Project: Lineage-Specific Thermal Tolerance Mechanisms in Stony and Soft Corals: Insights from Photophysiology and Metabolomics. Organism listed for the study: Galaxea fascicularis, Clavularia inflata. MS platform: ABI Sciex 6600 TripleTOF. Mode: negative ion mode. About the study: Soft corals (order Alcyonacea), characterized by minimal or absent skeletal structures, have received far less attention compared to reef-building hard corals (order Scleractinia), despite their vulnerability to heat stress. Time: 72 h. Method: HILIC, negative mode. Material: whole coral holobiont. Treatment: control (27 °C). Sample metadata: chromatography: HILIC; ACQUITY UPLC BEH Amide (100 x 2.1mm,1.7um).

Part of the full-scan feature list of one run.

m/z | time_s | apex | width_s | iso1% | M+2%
612.648 | 329 | 5.4e3 | 9 | - | -
710.625 | 329 | 5.0e3 | 8 | - | -
528.711 | 329 | 4.5e3 | 8 | - | -
808.601 | 329 | 3.9e3 | 6 | - | -
626.688 | 329 | 3.9e3 | 8 | - | -
151.050 | 329 | 3.7e3 | 6 | - | -
245.042 | 329 | 3.6e3 | 4 | - | -
750.563 | 329 | 3.0e3 | 8 | - | -
354.964 | 329 | 2.4e3 | 9 | 27 | 34
169.061 | 329 | 2.4e3 | 5 | - | -
196.108 | 329 | 1.6e3 | 5 | - | -
336.822 | 329 | 3.1e4 | 8 | - | -
292.826 | 329 | 1.1e4 | 11 | - | -
474.736 | 329 | 1.0e4 | 10 | - | -
398.821 | 329 | 7.1e3 | 9 | - | -
512.680 | 329 | 5.3e3 | 10 | - | -
430.736 | 329 | 4.4e3 | 10 | - | -
392.799 | 329 | 4.0e3 | 11 | - | -
568.646 | 329 | 1.7e3 | 10 | - | -
400.816 | 329 | 1.6e3 | 8 | - | -
374.770 | 330 | 1.3e4 | 11 | - | -
154.914 | 330 | 5.2e3 | 13 | - | -
514.679 | 330 | 3.4e3 | 10 | - | -
476.728 | 330 | 3.2e3 | 10 | - | -
294.824 | 330 | 2.9e3 | 11 | - | -
300.859 | 330 | 2.5e3 | 11 | - | -
576.685 | 330 | 2.4e3 | 8 | - | -
676.640 | 330 | 1.7e3 | 8 | - | -
198.904 | 331 | 7.6e3 | 13 | - | -
262.091 | 331 | 2.0e3 | 3 | - | -
318.861 | 331 | 1.7e3 | 11 | - | -
783.130 | 331 | 7.6e3 | 4 | 25 | 18
715.235 | 331 | 2.8e3 | 3 | - | -
881.104 | 331 | 2.5e3 | 3 | 29 | -
301.138 | 331 | 2.1e3 | 4 | - | -
175.071 | 331 | 2.0e3 | 5 | - | -
320.831 | 331 | 2.0e3 | 6 | - | -
293.111 | 331 | 1.7e3 | 6 | - | -
685.155 | 332 | 3.2e4 | 4 | 28 | 16
625.133 | 332 | 8.6e3 | 4 | 24 | 9
